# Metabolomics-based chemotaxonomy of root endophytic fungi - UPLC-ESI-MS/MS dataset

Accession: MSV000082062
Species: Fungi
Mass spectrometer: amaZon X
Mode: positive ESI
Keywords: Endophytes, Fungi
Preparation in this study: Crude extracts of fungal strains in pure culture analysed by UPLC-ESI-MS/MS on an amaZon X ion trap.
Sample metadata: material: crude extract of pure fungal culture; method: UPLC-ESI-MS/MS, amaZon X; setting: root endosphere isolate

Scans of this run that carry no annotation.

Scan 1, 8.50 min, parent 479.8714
463.227 ... 19%; 462.229 ... 79%; 461.260 ... 13%; 460.228 ... 42%; 445.240 ... 30%; 444.240 ... 100%; 442.227 ... 10%; 434.274 ... 3%
427.177 ... 14%; 426.237 ... 44%; 417.245 ... 7%; 416.287 ... 14%; 409.243 ... 4%; 408.212 ... 13%; 399.280 ... 16%; 398.239 ... 47%
342.176 ... 4%; 284.191 ... 3%; 278.186 ... 7%; 265.183 ... 3%; 264.109 ... 6%; 240.120 ... 20%

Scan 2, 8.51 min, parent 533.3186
515.205 ... 10%; 514.196 ... 20%; 503.261 ... 3%; 502.175 ... 6%; 501.189 ... 35%; 500.200 ... 100%; 499.236 ... 10%; 484.156 ... 5%
483.220 ... 21%; 482.229 ... 60%; 473.171 ... 8%; 472.215 ... 16%; 454.224 ... 9%; 428.190 ... 4%; 423.213 ... 8%; 410.194 ... 5%
391.203 ... 8%; 358.104 ... 5%; 265.155 ... 6%

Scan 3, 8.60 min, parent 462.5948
446.244 ... 7%; 445.209 ... 30%; 444.216 ... 100%; 427.254 ... 6%; 426.229 ... 23%; 398.208 ... 5%

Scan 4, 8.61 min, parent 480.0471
463.231 ... 20%; 462.204 ... 100%; 461.182 ... 18%; 460.215 ... 64%; 445.212 ... 15%; 444.206 ... 44%; 443.202 ... 8%; 442.220 ... 24%
426.217 ... 16%; 424.212 ... 9%; 417.186 ... 3%; 416.215 ... 8%; 414.258 ... 6%; 401.183 ... 4%; 398.245 ... 6%; 284.115 ... 4%
279.127 ... 4%

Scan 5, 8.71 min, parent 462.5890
446.263 ... 13%; 445.208 ... 31%; 444.224 ... 100%; 443.214 ... 7%; 428.213 ... 4%; 427.152 ... 5%; 426.216 ... 21%; 416.247 ... 11%
408.185 ... 3%; 400.237 ... 6%; 399.246 ... 4%; 398.304 ... 8%; 266.108 ... 6%; 174.098 ... 3%

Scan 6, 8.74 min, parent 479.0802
462.196 ... 7%; 461.169 ... 31%; 460.213 ... 100%; 443.205 ... 14%; 442.184 ... 38%; 433.237 ... 3%; 432.161 ... 4%; 425.259 ... 3%
424.229 ... 11%; 414.217 ... 10%; 399.214 ... 3%; 396.201 ... 4%; 394.178 ... 5%; 278.094 ... 5%; 266.161 ... 3%

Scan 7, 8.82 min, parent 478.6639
462.174 ... 5%; 461.219 ... 24%; 460.210 ... 100%; 444.239 ... 5%; 443.250 ... 11%; 442.235 ... 36%; 432.115 ... 4%; 425.168 ... 6%
424.155 ... 6%; 417.179 ... 3%; 416.308 ... 3%; 414.213 ... 11%; 398.236 ... 4%; 397.111 ... 3%; 396.186 ... 3%; 376.163 ... 7%
249.220 ... 3%

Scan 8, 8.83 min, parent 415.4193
407.180 ... 4%; 397.297 ... 4%; 397.096 ... 10%; 313.303 ... 4%; 294.996 ... 15%; 292.241 ... 3%; 279.066 ... 4%; 277.075 ... 13%
251.204 ... 5%; 246.986 ... 6%; 133.061 ... 10%; 120.100 ... 5%; 119.106 ... 100%

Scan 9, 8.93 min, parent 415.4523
398.208 ... 4%; 397.221 ... 9%; 396.199 ... 10%; 388.070 ... 4%; 379.211 ... 4%; 360.153 ... 3%; 294.977 ... 26%; 277.042 ... 8%
251.097 ... 4%; 247.030 ... 8%; 145.047 ... 3%; 133.053 ... 16%; 127.084 ... 4%; 119.084 ... 100%; 117.090 ... 7%

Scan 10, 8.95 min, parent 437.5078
428.054 ... 6%; 427.194 ... 9%; 421.271 ... 6%; 420.221 ... 11%; 419.116 ... 38%; 418.874 ... 7%; 418.238 ... 100%; 410.265 ... 6%
408.133 ... 8%; 407.149 ... 22%; 401.162 ... 11%; 400.124 ... 25%; 394.698 ... 15%; 394.318 ... 7%; 393.279 ... 8%; 392.282 ... 10%
366.147 ... 7%; 364.210 ... 8%; 353.989 ... 6%; 353.047 ... 9%; 350.204 ... 9%; 348.741 ... 6%; 338.272 ... 6%; 315.079 ... 7%
309.164 ... 6%; 304.084 ... 25%; 303.115 ... 74%; 301.119 ... 18%; 297.086 ... 8%; 289.080 ... 6%; 283.143 ... 9%; 268.976 ... 6%
240.004 ... 8%; 227.178 ... 6%; 196.162 ... 8%; 166.053 ... 6%

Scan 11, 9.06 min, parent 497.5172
481.223 ... 74%; 480.183 ... 11%; 479.159 ... 7%; 464.237 ... 8%; 462.266 ... 6%; 455.146 ... 6%; 454.378 ... 4%; 427.190 ... 11%
425.222 ... 4%; 424.207 ... 7%; 406.167 ... 7%; 401.310 ... 3%; 400.209 ... 10%; 399.176 ... 55%; 385.170 ... 4%; 384.196 ... 12%
383.126 ... 62%; 371.228 ... 7%; 358.174 ... 4%; 357.230 ... 11%; 334.197 ... 10%; 333.968 ... 3%; 333.129 ... 54%; 329.123 ... 3%
315.175 ... 14%; 260.095 ... 14%; 259.060 ... 100%; 235.060 ... 4%; 205.044 ... 6%

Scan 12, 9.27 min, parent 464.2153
448.293 ... 4%; 447.239 ... 32%; 446.234 ... 100%; 445.275 ... 17%; 444.226 ... 32%; 429.236 ... 14%; 428.251 ... 39%; 427.124 ... 4%
426.209 ... 11%; 418.281 ... 4%; 401.238 ... 8%; 400.226 ... 15%; 399.250 ... 5%; 398.264 ... 4%; 266.131 ... 6%

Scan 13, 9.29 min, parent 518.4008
502.182 ... 9%; 501.252 ... 28%; 500.234 ... 70%; 499.274 ... 7%; 487.356 ... 10%; 481.220 ... 4%; 475.186 ... 5%; 428.280 ... 4%
427.195 ... 6%; 413.187 ... 5%; 412.209 ... 17%; 394.166 ... 3%; 357.303 ... 4%; 185.026 ... 4%; 184.033 ... 100%

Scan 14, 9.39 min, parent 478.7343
462.212 ... 52%; 461.179 ... 34%; 460.202 ... 100%; 459.257 ... 4%; 446.227 ... 6%; 444.211 ... 35%; 443.254 ... 12%; 442.201 ... 42%
432.197 ... 5%; 428.193 ... 5%; 426.182 ... 8%; 424.256 ... 10%; 416.201 ... 4%; 414.222 ... 10%; 408.213 ... 5%; 406.192 ... 3%
398.225 ... 6%; 397.230 ... 4%; 396.201 ... 7%; 394.203 ... 5%; 378.209 ... 5%; 333.226 ... 3%; 298.049 ... 3%; 280.133 ... 3%
277.121 ... 3%; 264.116 ... 4%; 256.126 ... 5%; 252.053 ... 3%; 240.133 ... 5%

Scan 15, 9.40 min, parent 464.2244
448.184 ... 4%; 447.201 ... 36%; 446.214 ... 100%; 445.207 ... 33%; 444.237 ... 75%; 429.178 ... 6%; 428.204 ... 17%; 427.167 ... 12%
426.259 ... 16%; 416.179 ... 3%; 410.178 ... 3%; 400.238 ... 9%; 399.248 ... 3%; 398.179 ... 7%

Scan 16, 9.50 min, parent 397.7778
298.060 ... 19%; 297.060 ... 100%; 284.114 ... 8%; 283.056 ... 52%; 262.111 ... 21%

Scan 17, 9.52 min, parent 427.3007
410.168 ... 30%; 409.220 ... 28%; 408.361 ... 3%; 408.201 ... 14%; 407.266 ... 29%; 392.215 ... 3%; 389.322 ... 4%; 385.254 ... 6%
374.220 ... 4%; 368.198 ... 14%; 367.198 ... 100%; 364.179 ... 3%; 350.241 ... 5%; 349.208 ... 45%; 325.277 ... 4%; 321.211 ... 3%
299.116 ... 4%; 295.151 ... 3%; 283.112 ... 6%; 282.132 ... 3%; 281.144 ... 6%; 269.143 ... 4%; 245.015 ... 3%; 225.075 ... 8%
213.120 ... 3%

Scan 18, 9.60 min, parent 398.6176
382.078 ... 3%; 381.113 ... 11%; 297.085 ... 11%; 263.099 ... 12%; 262.083 ... 100%; 257.093 ... 9%; 234.095 ... 9%; 170.020 ... 3%

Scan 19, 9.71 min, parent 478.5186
461.205 ... 4%; 460.230 ... 17%; 442.239 ... 6%; 338.232 ... 23%; 337.273 ... 100%

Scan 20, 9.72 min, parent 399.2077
382.161 ... 4%; 381.110 ... 21%; 379.301 ... 4%; 366.057 ... 6%; 330.006 ... 3%; 307.095 ... 3%; 302.234 ... 4%; 297.986 ... 5%
297.071 ... 23%; 283.101 ... 3%; 263.075 ... 14%; 262.085 ... 100%; 257.119 ... 13%; 234.066 ... 9%; 169.984 ... 4%

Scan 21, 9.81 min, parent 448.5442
432.310 ... 6%; 431.220 ... 31%; 430.247 ... 100%; 413.219 ... 4%; 412.234 ... 15%

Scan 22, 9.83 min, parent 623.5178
608.085 ... 4%; 604.929 ... 5%; 593.969 ... 9%; 579.148 ... 3%; 577.991 ... 4%; 570.236 ... 3%; 570.077 ... 6%; 569.187 ... 46%
552.151 ... 10%; 551.119 ... 35%; 531.085 ... 5%; 507.209 ... 5%; 496.136 ... 5%; 495.162 ... 44%; 487.398 ... 3%; 478.175 ... 9%
477.172 ... 36%; 470.181 ... 3%; 468.241 ... 7%; 441.240 ... 10%; 424.052 ... 8%; 423.149 ... 100%; 408.959 ... 4%; 406.268 ... 3%
405.292 ... 3%; 387.178 ... 3%; 370.044 ... 10%; 369.218 ... 18%; 364.116 ... 3%; 351.085 ... 5%; 330.334 ... 4%; 293.022 ... 6%
241.116 ... 3%; 222.928 ... 4%

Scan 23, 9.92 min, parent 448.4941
432.233 ... 7%; 431.245 ... 29%; 430.252 ... 100%; 429.227 ... 15%; 413.189 ... 6%; 412.260 ... 14%; 402.312 ... 3%

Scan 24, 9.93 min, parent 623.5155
613.706 ... 16%; 607.152 ... 24%; 606.337 ... 25%; 606.149 ... 19%; 605.214 ... 45%; 604.306 ... 42%; 592.143 ... 16%; 586.218 ... 21%
578.056 ... 26%; 577.025 ... 17%; 569.171 ... 85%; 563.110 ... 55%; 562.116 ... 18%; 560.185 ... 25%; 553.079 ... 19%; 552.234 ... 17%
551.205 ... 98%; 523.162 ... 17%; 503.188 ... 18%; 496.218 ... 29%; 495.286 ... 18%; 495.115 ... 48%; 484.104 ... 16%; 478.186 ... 21%
477.168 ... 64%; 469.152 ... 29%; 468.306 ... 46%; 452.287 ... 18%; 441.183 ... 16%; 424.206 ... 27%; 423.184 ... 100%; 369.120 ... 70%
368.020 ... 24%; 355.989 ... 21%; 313.101 ... 16%; 238.002 ... 15%

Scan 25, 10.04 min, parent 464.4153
448.281 ... 3%; 447.245 ... 31%; 446.234 ... 100%; 429.204 ... 10%; 428.225 ... 24%; 410.243 ... 3%; 403.261 ... 13%; 400.238 ... 5%

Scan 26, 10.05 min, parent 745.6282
729.310 ... 6%; 728.221 ... 19%; 727.257 ... 35%; 726.241 ... 6%; 725.436 ... 12%; 701.421 ... 9%; 646.266 ... 11%; 645.217 ... 32%
633.365 ... 7%; 631.198 ... 10%; 627.218 ... 6%; 545.272 ... 6%; 527.109 ... 15%; 513.264 ... 8%; 511.692 ... 10%; 511.161 ... 6%
499.178 ... 5%; 487.252 ... 6%; 486.217 ... 15%; 465.207 ... 10%; 464.306 ... 14%; 456.163 ... 10%; 455.999 ... 11%; 455.139 ... 100%
446.251 ... 6%; 441.141 ... 5%; 427.171 ... 12%; 426.123 ... 5%; 425.146 ... 7%; 400.679 ... 8%; 384.196 ... 15%; 383.107 ... 88%
369.096 ... 9%; 355.173 ... 5%; 283.078 ... 39%; 281.086 ... 24%

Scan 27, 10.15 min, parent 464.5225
448.226 ... 3%; 447.243 ... 33%; 446.241 ... 100%; 429.221 ... 8%; 428.208 ... 24%; 404.262 ... 3%; 403.242 ... 11%; 401.275 ... 4%
400.242 ... 5%

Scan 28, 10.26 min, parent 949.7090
931.320 ... 4%; 930.477 ... 4%; 929.483 ... 4%; 912.546 ... 4%; 911.404 ... 3%; 886.326 ... 30%; 885.336 ... 73%; 500.266 ... 4%
487.217 ... 12%; 486.223 ... 100%; 485.215 ... 10%; 484.174 ... 26%

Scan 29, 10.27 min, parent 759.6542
757.385 ... 6%; 742.274 ... 12%; 741.279 ... 25%; 660.152 ... 7%; 659.193 ... 24%; 645.148 ... 6%; 641.253 ... 4%; 599.209 ... 6%
499.179 ... 8%; 485.193 ... 6%; 470.211 ... 6%; 469.158 ... 40%; 457.092 ... 3%; 456.176 ... 19%; 455.145 ... 100%; 439.171 ... 3%
425.153 ... 5%; 398.210 ... 13%; 397.175 ... 79%; 384.113 ... 3%; 383.125 ... 32%; 298.174 ... 3%; 297.116 ... 23%; 283.110 ... 18%

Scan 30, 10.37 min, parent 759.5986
743.279 ... 4%; 742.288 ... 18%; 741.272 ... 59%; 661.154 ... 3%; 660.195 ... 7%; 659.154 ... 14%; 641.148 ... 4%; 541.115 ... 5%
499.085 ... 4%; 485.197 ... 3%; 470.154 ... 7%; 469.138 ... 22%; 467.325 ... 5%; 455.104 ... 25%; 439.141 ... 5%; 398.204 ... 11%
397.123 ... 100%; 383.098 ... 9%; 360.274 ... 3%; 298.146 ... 4%; 297.058 ... 39%; 283.041 ... 6%

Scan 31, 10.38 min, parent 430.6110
414.143 ... 3%; 413.193 ... 19%; 412.263 ... 100%; 402.211 ... 5%; 395.209 ... 4%; 369.172 ... 4%; 361.169 ... 22%; 360.154 ... 48%
356.137 ... 4%; 347.078 ... 5%; 342.112 ... 6%; 339.237 ... 3%; 334.074 ... 3%; 332.197 ... 3%; 322.125 ... 5%; 320.093 ... 4%
318.074 ... 3%; 317.090 ... 3%; 308.185 ... 4%; 306.144 ... 6%; 258.148 ... 5%; 257.181 ... 11%; 240.130 ... 5%; 239.144 ... 7%
216.042 ... 3%; 215.105 ... 6%; 200.094 ... 6%; 188.013 ... 3%; 172.105 ... 9%; 160.135 ... 3%; 145.104 ... 3%

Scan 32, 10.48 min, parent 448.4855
432.218 ... 4%; 431.232 ... 33%; 430.232 ... 100%; 429.274 ... 8%; 413.298 ... 9%; 412.249 ... 19%; 360.149 ... 18%

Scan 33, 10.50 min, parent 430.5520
413.308 ... 22%; 412.243 ... 73%; 411.306 ... 12%; 410.240 ... 9%; 403.255 ... 25%; 402.269 ... 100%; 387.225 ... 6%; 386.260 ... 13%
385.242 ... 5%; 360.177 ... 18%; 346.148 ... 12%; 332.128 ... 11%; 321.219 ... 6%; 320.137 ... 14%; 318.167 ... 7%; 316.183 ... 6%
311.115 ... 7%; 306.139 ... 21%; 304.182 ... 8%; 293.147 ... 14%; 292.145 ... 18%; 283.158 ... 12%; 280.143 ... 13%; 279.134 ... 11%
278.138 ... 31%; 275.089 ... 5%; 268.096 ... 24%; 266.168 ... 9%; 265.191 ... 16%; 264.107 ... 25%; 254.180 ... 10%; 223.079 ... 7%
199.168 ... 8%; 173.122 ... 8%; 172.082 ... 6%; 157.095 ... 8%

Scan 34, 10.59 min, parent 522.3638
505.281 ... 35%; 504.331 ... 100%; 503.298 ... 3%; 502.287 ... 6%; 461.233 ... 7%; 460.161 ... 9%; 382.668 ... 10%; 184.037 ... 47%

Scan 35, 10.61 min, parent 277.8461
260.772 ... 6%; 259.985 ... 4%; 259.144 ... 26%; 242.150 ... 4%; 241.148 ... 18%; 235.089 ... 6%; 231.139 ... 13%; 221.103 ... 8%
219.924 ... 5%; 217.194 ... 7%; 213.076 ... 4%; 207.114 ... 7%; 204.938 ... 56%; 203.112 ... 4%; 199.192 ... 3%; 195.165 ... 4%
193.043 ... 11%; 185.062 ... 4%; 181.195 ... 4%; 179.084 ... 8%; 175.079 ... 8%; 173.089 ... 5%; 171.048 ... 12%; 163.143 ... 20%
161.133 ... 14%; 151.109 ... 5%; 148.982 ... 100%; 147.101 ... 9%; 145.116 ... 3%; 143.108 ... 5%; 135.105 ... 20%; 133.107 ... 12%
121.152 ... 10%; 119.013 ... 4%; 111.126 ... 4%; 105.019 ... 4%

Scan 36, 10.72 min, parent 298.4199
282.034 ... 6%; 281.008 ... 5%; 280.191 ... 23%; 279.198 ... 100%; 270.255 ... 9%; 265.084 ... 3%; 261.960 ... 5%; 261.118 ... 5%
260.961 ... 8%; 256.303 ... 4%; 241.053 ... 8%; 215.056 ... 3%; 214.053 ... 4%; 205.084 ... 4%; 191.147 ... 3%; 181.033 ... 4%
175.928 ... 4%; 158.186 ... 14%; 147.114 ... 4%; 137.035 ... 7%; 109.115 ... 3%

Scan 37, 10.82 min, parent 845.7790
828.287 ... 4%; 827.292 ... 17%; 746.308 ... 5%; 745.235 ... 12%; 527.165 ... 4%; 509.068 ... 4%; 485.100 ... 5%; 456.077 ... 20%
455.135 ... 100%; 413.099 ... 4%; 383.129 ... 23%; 341.148 ... 10%; 283.098 ... 6%

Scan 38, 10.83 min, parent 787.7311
770.288 ... 6%; 769.307 ... 12%; 627.345 ... 4%; 527.210 ... 7%; 456.136 ... 21%; 455.136 ... 100%; 425.095 ... 5%; 384.094 ... 6%
383.106 ... 34%; 355.070 ... 9%; 284.089 ... 4%; 283.046 ... 20%

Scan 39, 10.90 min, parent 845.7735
829.390 ... 3%; 828.318 ... 6%; 827.301 ... 12%; 747.265 ... 4%; 746.290 ... 11%; 745.292 ... 27%; 585.223 ... 3%; 527.120 ... 3%
485.163 ... 9%; 457.166 ... 4%; 456.148 ... 23%; 455.128 ... 100%; 441.224 ... 4%; 427.099 ... 4%; 425.120 ... 3%; 414.138 ... 5%
413.185 ... 10%; 384.153 ... 5%; 383.126 ... 41%; 369.162 ... 4%; 341.119 ... 10%; 283.099 ... 12%

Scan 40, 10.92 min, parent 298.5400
282.182 ... 8%; 281.241 ... 9%; 280.193 ... 41%; 279.193 ... 100%; 278.180 ... 4%; 277.185 ... 8%; 270.266 ... 61%; 268.229 ... 64%
262.012 ... 16%; 244.221 ... 10%; 243.209 ... 5%; 224.209 ... 16%; 184.178 ... 5%; 183.217 ... 31%; 176.988 ... 5%; 170.112 ... 6%
167.115 ... 4%; 166.053 ... 8%; 163.021 ... 5%; 151.022 ... 10%; 149.053 ... 12%; 147.116 ... 6%; 139.084 ... 10%; 137.064 ... 4%
